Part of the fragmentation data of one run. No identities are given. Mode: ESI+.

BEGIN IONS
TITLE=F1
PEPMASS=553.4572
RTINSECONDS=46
313.3060 198
487.6879 39
488.8916 62
535.5549 148
546.2862 93
553.4520 999
END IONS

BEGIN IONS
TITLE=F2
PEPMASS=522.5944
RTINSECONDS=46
298.3372 106
326.7483 44
457.2408 72
521.0295 103
522.5927 999
END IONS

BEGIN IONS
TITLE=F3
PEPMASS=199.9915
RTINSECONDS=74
71.0467 345
140.9586 154
141.9611 255
156.0687 191
158.9629 260
174.9669 255
175.0353 218
176.9751 728
194.9920 308
199.9948 999
END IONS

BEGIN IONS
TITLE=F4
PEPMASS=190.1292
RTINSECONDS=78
134.1949 50
173.0477 291
190.1271 999
END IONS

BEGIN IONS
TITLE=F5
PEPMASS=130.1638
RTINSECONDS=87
83.0846 999
98.0105 973
116.9878 626
119.0134 946
END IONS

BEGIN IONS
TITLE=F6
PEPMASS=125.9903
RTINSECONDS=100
84.9602 999
102.9683 145
110.9713 114
END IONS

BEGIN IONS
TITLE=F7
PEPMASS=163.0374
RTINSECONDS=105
102.8695 55
117.0328 257
131.0472 455
131.0673 316
135.0411 405
139.9831 38
142.8174 236
163.0385 999
END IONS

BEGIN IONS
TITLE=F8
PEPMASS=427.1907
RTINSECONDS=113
123.0791 272
148.9860 999
END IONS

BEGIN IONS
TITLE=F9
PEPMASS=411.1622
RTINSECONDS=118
177.1591 41
411.1602 999
END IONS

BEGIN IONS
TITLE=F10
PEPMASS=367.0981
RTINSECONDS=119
191.1031 117
344.0007 137
367.0973 999
END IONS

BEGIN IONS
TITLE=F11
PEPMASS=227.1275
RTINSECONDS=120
71.0485 275
85.0623 253
121.0630 271
121.1070 564
149.0930 253
153.0709 249
157.1586 253
173.0998 271
184.9509 226
191.1102 999
193.0179 266
197.1189 262
199.9592 244
209.1227 577
END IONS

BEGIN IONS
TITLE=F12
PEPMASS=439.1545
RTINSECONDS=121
152.9996 90
203.0577 130
409.1277 67
421.1126 92
439.1567 999
END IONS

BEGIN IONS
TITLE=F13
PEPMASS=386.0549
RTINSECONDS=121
134.9766 106
147.0247 122
235.0608 127
237.0339 141
247.0698 160
264.9724 101
265.0804 300
283.0834 999
300.2364 120
301.0927 176
310.9186 108
363.0427 697
367.9004 113
381.0497 232
END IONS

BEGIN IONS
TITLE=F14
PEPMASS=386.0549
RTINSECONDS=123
187.0384 138
205.0797 122
209.1106 160
211.0209 179
217.0528 205
223.0625 628
244.7348 96
247.0635 307
265.0694 202
273.0880 154
283.0840 999
301.0946 93
363.0398 794
381.0516 932
END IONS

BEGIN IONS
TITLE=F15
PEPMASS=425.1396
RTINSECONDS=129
133.5876 157
191.0098 183
375.8398 138
425.1389 999
END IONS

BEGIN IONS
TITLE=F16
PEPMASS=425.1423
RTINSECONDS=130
294.8291 75
294.9998 48
425.1458 999
END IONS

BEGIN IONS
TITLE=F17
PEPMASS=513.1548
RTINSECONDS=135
456.0521 186
464.2954 195
501.1174 61
513.1587 999
END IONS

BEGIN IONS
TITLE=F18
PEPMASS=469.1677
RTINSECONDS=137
113.0182 112
167.0307 157
232.0739 47
259.0767 87
333.0312 68
387.2630 72
438.1747 66
439.1323 93
464.4364 55
469.1624 999
END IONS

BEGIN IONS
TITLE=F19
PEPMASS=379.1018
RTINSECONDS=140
132.0452 999
133.9688 236
211.0463 688
END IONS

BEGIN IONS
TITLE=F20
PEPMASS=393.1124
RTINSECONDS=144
203.0009 170
309.1715 116
329.1753 84
352.1898 170
366.1975 173
384.7168 55
393.1149 999
END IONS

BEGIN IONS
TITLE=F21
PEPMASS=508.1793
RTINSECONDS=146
134.0612 241
170.0859 572
177.0521 999
282.1303 406
444.2092 241
489.8426 55
492.4243 110
494.9111 89
508.1827 144
END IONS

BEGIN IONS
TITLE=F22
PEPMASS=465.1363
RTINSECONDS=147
349.0969 108
410.7903 124
447.1305 191
460.2398 38
465.1419 999
END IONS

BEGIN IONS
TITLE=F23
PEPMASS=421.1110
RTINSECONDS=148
177.0534 150
212.0504 54
305.2972 52
340.1990 93
375.2235 109
421.1060 999
END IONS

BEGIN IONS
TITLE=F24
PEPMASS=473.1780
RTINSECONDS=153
123.0836 196
128.0398 245
150.1091 241
278.1141 107
279.7276 45
473.1792 999
END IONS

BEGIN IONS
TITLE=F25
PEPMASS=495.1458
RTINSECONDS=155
288.0612 24
369.2052 114
413.1380 105
421.0999 152
477.1352 135
485.8158 41
495.1410 999
END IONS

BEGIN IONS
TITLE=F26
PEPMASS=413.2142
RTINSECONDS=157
146.1030 113
163.0393 117
203.0504 623
233.1514 47
233.1779 33
241.1591 78
413.2142 999
END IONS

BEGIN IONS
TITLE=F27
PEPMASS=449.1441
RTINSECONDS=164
167.0668 194
218.0730 134
284.7037 28
287.0558 999
287.1307 147
288.3042 87
289.0101 69
397.2321 81
449.1455 50
END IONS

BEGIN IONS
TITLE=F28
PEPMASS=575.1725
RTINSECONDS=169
220.0946 102
482.7624 70
557.1671 104
575.1760 999
END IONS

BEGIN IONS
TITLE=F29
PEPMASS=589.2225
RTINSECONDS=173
434.1191 128
437.7676 71
571.2150 89
589.2191 999
END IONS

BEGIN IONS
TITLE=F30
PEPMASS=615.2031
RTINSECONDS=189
216.0345 146
216.0579 40
361.0720 126
615.1985 999
END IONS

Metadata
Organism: Rosmarinus officinalis
Mass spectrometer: Maxis II qTOF
Setting: plant zone 5
Material: leaf
Method: Maxis II qTOF
Data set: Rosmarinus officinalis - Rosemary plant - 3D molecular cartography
